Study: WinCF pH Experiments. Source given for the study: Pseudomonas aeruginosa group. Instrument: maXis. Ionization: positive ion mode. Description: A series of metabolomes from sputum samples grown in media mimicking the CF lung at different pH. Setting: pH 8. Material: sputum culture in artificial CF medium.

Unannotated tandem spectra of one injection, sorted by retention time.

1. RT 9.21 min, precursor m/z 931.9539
m/e|I
97.0978|7
142.1188|8
185.0793|9
277.2070|7
339.3008|9
342.2995|7
369.1989|7
377.1899|7
425.3895|7
449.2940|6
451.3525|7
454.5126|7
455.5020|6
467.2977|6
469.2936|7
480.5171|12
493.3469|7
494.5648|100
495.5692|35
496.5599|12
498.5749|7
510.3119|6
512.5685|6
525.3106|7
527.2943|10
612.4344|6
627.5349|7
687.6423|6
722.5019|8
737.5560|6
780.4809|9
782.6509|10
787.6164|6
795.5130|6
808.5223|6
828.5803|6

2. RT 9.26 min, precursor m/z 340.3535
m/e|I
88.0729|14
95.0868|22
97.0663|13
97.0957|12
107.0823|13
121.0641|12
137.1392|11
143.0917|11
144.1375|12
205.1951|14
269.1313|7
270.3098|8
276.2343|11
281.1287|13
284.2953|27
285.2867|11
296.1416|13
296.2343|10
296.2890|16
296.3198|8
297.1601|12
337.7135|11
338.1863|5
338.3421|20
338.3714|9
340.3549|100

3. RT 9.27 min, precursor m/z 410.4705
m/e|I
103.8491|8
105.0741|10
109.1014|8
121.0992|9
126.0017|10
135.0801|8
155.0518|8
157.1055|8
158.1511|8
158.1861|7
162.0520|8
165.0950|12
167.0470|7
182.0922|6
184.0694|7
186.2193|15
205.1554|7
214.2451|8
264.2041|8
308.7768|12
320.1904|10
324.3189|6
335.1815|7
337.2044|10
338.9240|9
341.2297|9
341.3105|11
351.3798|6
352.3550|7
367.1769|8
389.1186|10
391.2704|7
391.3057|6
399.1538|7
408.4445|8
410.4706|100

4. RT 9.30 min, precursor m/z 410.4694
m/e|I
121.1233|10
123.1156|10
146.9818|11
150.0364|11
151.1756|9
158.1987|7
163.0836|12
176.1494|11
184.0695|6
186.0702|11
186.2302|10
191.1229|8
195.1700|8
217.1910|6
237.2586|9
239.0869|11
247.2387|6
264.2637|10
270.3120|8
284.2875|7
296.2039|7
297.2516|6
341.3474|5
360.3040|7
366.3739|9
367.1390|10
375.3350|7
378.9250|12
391.3688|8
398.8126|8
408.2159|8
408.3604|6
410.4719|100

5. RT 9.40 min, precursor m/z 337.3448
m/e|I
111.1143|64
121.0994|72
124.0792|57
125.0843|72
126.0554|89
130.1204|57
131.0790|69
135.1196|58
141.1230|74
152.0029|58
156.1355|85
173.0973|69
173.1391|83
182.0871|62
192.8362|52
195.1118|49
199.1221|100
241.1354|31
245.1960|65
254.1376|48
267.2019|70
270.3071|53
273.1479|52
278.2538|69
296.1528|36
297.1354|56
297.2348|81
298.3084|64
311.0869|57
317.7803|47
335.3004|49

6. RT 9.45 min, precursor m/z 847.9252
m/e|I
159.1827|6
184.0717|100
185.0732|7
230.9719|6
236.0170|6
256.2552|6
260.1391|6
307.1895|9
334.1688|5
352.3492|6
365.2065|6
368.3853|8
370.3987|6
373.3195|5
401.2932|5
422.2910|5
451.3168|6
480.5132|6
482.5273|5
492.2077|5
494.5636|67
495.5654|26
496.0121|6
496.5671|14
510.5551|12
511.5531|7
523.5983|10
551.5014|8
577.5065|6
589.5099|6
664.6243|5
705.5414|6
761.5703|6
787.6072|11
807.9843|7
843.8632|6

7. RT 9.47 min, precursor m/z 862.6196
m/e|I
136.1217|14
142.1187|10
184.0733|78
185.0730|11
189.9842|11
196.1069|10
207.9970|39
208.0411|13
258.2734|11
264.2649|49
282.2774|19
283.0176|13
348.3274|12
368.3817|10
379.2151|12
380.2542|10
381.2190|12
381.3122|11
465.3441|12
489.5127|13
494.5626|100
495.5679|35
502.4962|14
503.5117|12
510.5506|15
511.5707|32
520.5111|47
521.5148|35
578.5168|14
592.5568|12
623.3683|11
830.5432|11
846.6433|11
847.8641|12
858.7397|17
859.5971|16

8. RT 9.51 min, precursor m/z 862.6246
m/e|I
109.1036|13
142.1163|12
155.0023|16
161.1147|12
164.0140|11
170.0794|13
184.0716|72
185.0818|12
264.2650|48
266.2663|11
283.0186|14
304.3152|11
306.0098|11
338.3426|12
339.2838|34
340.2886|15
341.2960|12
387.2741|12
390.2018|11
405.2292|13
418.3789|12
441.3029|16
480.5173|16
494.5627|100
495.5663|21
496.5697|18
502.4949|19
510.5677|16
520.5073|54
521.5049|23
523.6019|14
551.3710|13
563.5262|13
705.3676|12
858.5649|17
859.5439|13

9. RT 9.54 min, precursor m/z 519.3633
m/e|I
109.0996|16
120.0849|11
123.0938|22
132.1051|12
138.1260|12
146.9820|16
166.0814|16
179.1806|14
207.0792|11
208.1246|16
263.1793|18
270.3105|20
273.0988|12
282.2772|13
284.3013|13
293.2082|14
297.1492|11
299.0368|15
301.1407|14
306.0067|11
362.3448|12
364.1709|12
364.2885|16
407.2414|14
412.0205|11
444.4409|16
449.4249|12
463.4215|11
475.1468|12
475.3852|13
480.5063|46
481.5253|12
507.7155|13
510.4019|14
517.3940|14
519.3621|100

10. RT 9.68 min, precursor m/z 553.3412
m/e|I
98.9834|11
132.0984|11
142.9472|11
148.1145|11
149.1299|10
174.1479|21
185.1276|11
187.1431|13
227.1967|10
236.0847|11
254.2107|11
254.2814|22
280.2604|11
282.3207|19
296.3397|12
300.3343|11
307.1624|10
311.2309|10
317.2953|11
324.2839|11
379.3824|10
405.4061|12
441.2151|17
441.2746|10
454.4961|12
492.5562|23
494.5552|29
497.2786|100
498.2831|19
510.5606|11
520.5750|11
532.5663|10
534.5564|12
550.6278|56
551.3627|23
551.6297|73

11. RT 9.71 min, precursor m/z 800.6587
m/e|I
171.9510|4
184.0719|100
185.0776|12
245.1459|4
253.2641|5
264.2689|18
265.2681|5
356.3461|5
410.4711|4
494.5621|17
510.5604|6
590.5920|5
602.5839|6
603.5904|5
604.5995|7
605.6006|5
620.6057|12
738.5508|6
739.5622|6
784.5860|4

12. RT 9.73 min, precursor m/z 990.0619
m/e|I
100.9627|6
129.1042|9
130.0964|7
131.1175|9
132.1047|14
150.9728|6
175.1193|7
177.1030|7
272.0876|10
297.1694|8
313.0741|8
339.2975|7
406.0700|6
411.4713|7
480.5106|8
493.5186|9
494.5606|24
495.5689|5
504.5085|6
507.3675|7
508.3779|5
508.5775|11
509.5910|6
510.5590|100
511.5605|45
512.5649|19
513.3199|7
513.4280|5
518.8834|5
522.5984|6
665.1644|9
676.4184|6
736.4653|7
738.6408|6
810.6030|8
867.6870|7

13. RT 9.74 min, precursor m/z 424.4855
m/e|I
109.1017|11
123.1357|15
131.0814|8
133.1009|9
137.1326|10
144.1403|11
151.1459|10
169.1658|8
170.1885|10
177.9322|10
184.0721|8
198.2185|16
200.2346|10
201.2343|7
226.2658|9
240.1427|8
254.2740|9
256.2939|8
264.2692|7
268.2979|8
282.3139|9
295.1481|7
307.1170|6
318.1526|6
321.1557|10
355.3749|9
364.2886|6
365.2719|8
367.1853|7
371.3680|6
376.3375|10
393.4209|11
406.4112|10
422.3491|7
422.4758|7
424.4849|100

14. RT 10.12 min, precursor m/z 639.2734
m/e|I
119.0865|11
143.0918|12
147.1201|13
149.1344|10
157.0961|9
193.1507|10
213.1615|16
214.1671|9
217.1528|9
223.0502|39
224.0522|8
239.0757|9
240.2623|9
243.1687|8
259.0295|11
264.2640|14
271.2036|33
272.2087|10
279.1119|100
280.1161|24
281.1235|8
295.1476|9
301.7130|8
335.1143|9
335.1757|39
395.0522|9
451.1172|12
494.5788|9
495.4386|10
509.1762|11
509.2565|12
527.1638|10
576.5723|17
619.6516|9
635.6068|11
639.2797|25

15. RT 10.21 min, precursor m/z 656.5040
m/e|I
146.0608|4
165.1288|5
166.0995|5
180.0739|4
205.0855|5
207.0612|7
207.2141|5
218.9381|5
225.0746|100
226.0798|8
227.0772|4
227.1220|5
243.0860|8
243.2147|4
244.0883|5
261.1124|4
264.2649|6
282.1290|4
350.2827|5
355.2149|6
356.1966|4
373.2419|4
397.4335|5
424.4882|4
513.4341|5
526.4559|4
544.3983|4
582.3546|4
597.1839|4
638.6345|4
656.4966|26

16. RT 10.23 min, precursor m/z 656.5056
m/e|I
113.1290|5
114.1398|5
135.1215|5
136.0923|4
142.0341|5
157.9946|6
175.0624|6
179.0704|11
180.0723|6
183.2108|6
187.0567|4
189.0558|5
193.1380|4
194.1947|4
197.0828|6
207.0640|17
208.0695|9
225.0761|100
225.1128|6
226.0827|11
227.0969|4
228.1033|5
233.1808|4
243.0873|11
244.0887|5
264.1272|9
282.1390|7
332.1897|5
355.2156|10
360.3134|4
421.4279|5
438.5120|5
524.5388|5
545.3414|5
548.5350|5
647.4924|5

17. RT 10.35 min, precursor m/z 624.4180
m/e|I
84.0880|15
102.9113|19
214.0531|14
226.2534|13
239.2374|14
254.2851|23
256.2639|16
257.2745|15
263.2454|22
264.2669|60
265.2724|17
275.1355|14
277.2133|19
282.3204|22
283.3124|15
285.2904|15
287.3118|14
294.2467|16
313.2732|37
357.3105|14
361.0664|14
377.7108|14
381.3315|20
471.3493|15
492.8122|14
495.2607|100
496.2671|44
510.5556|14
520.5829|23
551.3234|87
552.3257|35
573.5693|14
579.4063|14
605.5906|21
607.3867|45
622.0226|50

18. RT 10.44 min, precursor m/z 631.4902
m/e|I
104.1067|9
125.0621|10
125.0910|11
146.1542|9
180.8982|11
219.1084|9
263.2574|13
264.2401|9
283.0458|10
295.1925|9
302.2283|15
314.2750|13
319.2231|12
320.2451|10
321.2366|9
327.2508|11
335.2585|14
338.2692|13
363.2952|13
373.2281|9
377.2326|9
440.5273|9
447.3792|9
471.2423|10
527.4179|12
530.3746|13
537.4904|13
575.5067|12
576.5114|13
586.4324|10
593.5089|10
628.4767|10
628.6412|10
629.4726|10
629.5865|14
631.4896|100

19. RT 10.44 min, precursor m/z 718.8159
m/e|I
164.0142|11
179.1354|11
184.0701|26
186.2169|10
239.2330|15
264.2692|9
269.1320|11
270.3138|11
276.8763|9
279.2728|9
306.2908|9
307.2528|9
319.3095|10
358.3339|10
365.1920|12
433.2812|12
438.4994|34
439.5015|21
452.5233|9
456.2945|10
494.5575|9
508.5800|9
510.5547|22
516.4419|10
518.4955|9
547.9232|10
552.4926|9
575.5014|57
575.5604|17
576.5048|27
577.5129|23
578.5260|27
586.4355|10
691.5263|9
716.8000|30
718.8156|100

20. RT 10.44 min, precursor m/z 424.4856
m/e|I
109.0975|10
115.0522|10
121.0623|16
122.8777|12
124.1169|9
128.0630|8
137.1373|12
143.0779|10
165.1592|9
197.0799|10
198.9400|10
214.2077|9
214.2572|12
240.2659|12
245.2272|7
248.2747|6
255.0575|7
261.1023|9
297.2932|10
307.2215|8
331.2182|6
337.1850|9
366.3706|9
378.1481|10
382.3421|8
408.4132|8
421.1204|7
421.3235|11
421.5161|6
422.3295|11
422.4308|8
424.4884|100

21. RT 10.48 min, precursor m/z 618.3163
m/e|I
124.0871|6
282.3201|5
315.0556|14
317.0514|6
333.0677|34
335.0638|17
356.0800|4
521.2249|100
522.2318|20
523.2244|20
524.2250|9
577.2914|6
616.4865|5

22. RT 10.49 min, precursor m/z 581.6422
m/e|I
113.1292|11
135.0072|12
152.1190|11
175.1468|12
199.1514|12
211.9080|11
212.2415|13
221.2243|12
228.0706|12
240.2685|20
250.0708|11
254.2845|100
255.2904|23
256.2628|35
257.2763|16
264.2642|13
268.3003|29
277.8809|11
282.3161|88
283.3204|31
284.2914|28
294.1738|12
301.1493|13
326.3147|14
401.2723|13
403.3575|14
426.4874|13
492.5476|34
493.5627|23
495.5791|12
510.5678|16
519.5573|11
573.3069|12
578.5033|26
579.5135|22
580.1188|15

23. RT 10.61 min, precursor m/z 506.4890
m/e|I
98.1073|29
119.0911|22
121.0951|29
183.2074|32
208.2279|46
214.0012|25
228.2315|33
250.2541|100
254.2848|37
256.2617|39
258.2773|29
258.3154|26
264.2660|38
268.2686|33
268.3044|24
270.3138|43
282.3138|47
283.2733|34
284.2896|31
305.3603|28
351.3357|27
373.3779|25
447.3246|35
452.8744|34
465.4135|29
469.5308|48
489.5267|31
503.5275|25
503.7282|29
504.5162|53

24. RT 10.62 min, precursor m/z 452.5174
m/e|I
111.0823|9
113.0566|5
123.1135|7
136.0036|8
165.1667|8
184.0693|5
200.2034|11
214.2505|6
218.2088|5
228.2613|6
230.2454|18
237.0995|7
242.2791|7
252.2681|9
253.1245|6
254.2885|11
255.2954|7
256.8693|6
257.2917|6
258.2856|8
282.3103|10
291.2982|7
296.3272|5
302.8435|7
316.2088|6
325.2471|7
339.1879|6
368.3667|5
411.4353|5
412.4439|7
414.2624|7
436.4827|12
437.2039|5
437.4782|8
450.5335|5
452.5159|100

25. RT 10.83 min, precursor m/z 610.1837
m/e|I
99.8890|10
124.0879|10
147.0648|16
149.0419|26
167.0538|16
221.0845|19
225.0411|16
239.0921|21
240.0892|19
241.0871|13
254.2821|10
281.0495|12
282.3130|100
283.3162|12
286.0038|19
299.0607|22
301.0588|10
310.3410|10
311.2967|9
355.0682|86
356.0696|50
357.0684|38
357.1328|9
358.0647|12
373.0770|13
415.0265|10
418.9990|16
419.9932|11
489.0613|9
492.5516|10
520.5790|13
521.5781|9
523.6074|9
538.5977|11
608.5710|12
608.6601|12

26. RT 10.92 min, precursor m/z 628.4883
m/e|I
101.0586|7
110.0816|7
111.1184|9
121.0971|7
133.0892|7
135.0132|7
138.0978|7
151.1512|6
152.0567|7
154.1226|7
203.1306|7
218.1324|7
227.0436|7
253.2129|7
256.2649|7
263.1907|7
269.2491|9
282.3102|6
286.3155|7
311.2479|7
313.2719|15
315.1880|7
343.3040|7
374.3767|7
390.4061|7
438.4973|7
495.5215|7
550.5919|7
560.4988|100
560.6265|7
561.5038|27
562.5066|22
575.4993|10
576.5012|9
626.5340|7
626.6597|13

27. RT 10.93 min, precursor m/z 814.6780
m/e|I
135.1217|15
184.0730|74
199.0826|16
208.0012|14
247.2342|22
253.0709|15
264.2643|94
265.2742|16
273.0655|15
277.1504|21
277.2166|13
279.1893|16
282.2784|20
294.2808|14
323.1709|14
352.3753|14
370.3606|26
417.4157|15
438.4970|16
438.5386|13
481.4407|15
496.5258|15
508.5887|22
522.5902|24
561.5013|16
604.6014|27
605.5988|15
609.3384|16
616.5986|100
617.6034|28
619.6168|15
634.6128|31
635.6185|24
636.6227|18
675.6274|19
812.5960|13

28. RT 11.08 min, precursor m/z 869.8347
m/e|I
109.1203|5
124.1271|8
143.8262|7
149.1144|13
150.1089|16
152.8789|7
163.1308|5
164.1766|7
165.1629|20
166.1511|6
167.1520|7
168.1920|9
202.2047|8
203.1330|6
203.1858|7
204.1727|10
204.1998|7
204.2210|7
205.1594|16
206.1895|6
207.1866|100
208.0760|9
208.1720|39
208.7620|5
209.1712|35
209.2030|8
209.2276|8
210.1683|20
210.2497|6
227.0140|6
334.7474|6
601.6976|6
685.6375|6
804.8326|6
857.0919|7
867.1071|6

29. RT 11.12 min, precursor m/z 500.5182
m/e|I
111.0557|11
124.0860|9
132.0892|8
153.0636|7
157.0983|10
187.1485|10
198.2201|12
251.2181|11
252.2463|8
253.2544|8
255.2829|16
264.2660|7
273.3091|8
277.2734|10
287.3157|8
301.1511|8
312.3013|8
339.2175|8
349.2375|8
349.9065|8
365.8990|11
371.3220|9
390.3084|7
408.3892|7
409.3538|11
423.2197|10
453.3144|9
457.4204|10
462.5021|8
465.3621|8
473.3591|8
480.5055|15
497.5400|10
498.3489|7
498.5586|7
500.5218|100

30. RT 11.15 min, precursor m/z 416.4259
m/e|I
121.1062|12
124.0839|7
125.1312|10
132.1076|13
160.1200|12
171.0403|5
191.0575|12
191.1537|8
200.0689|9
213.0865|11
267.1176|8
278.1780|11
286.1447|12
317.1504|9
323.2969|5
330.1776|10
371.2184|10
398.1827|6
414.2913|10
414.3282|10
416.4219|100
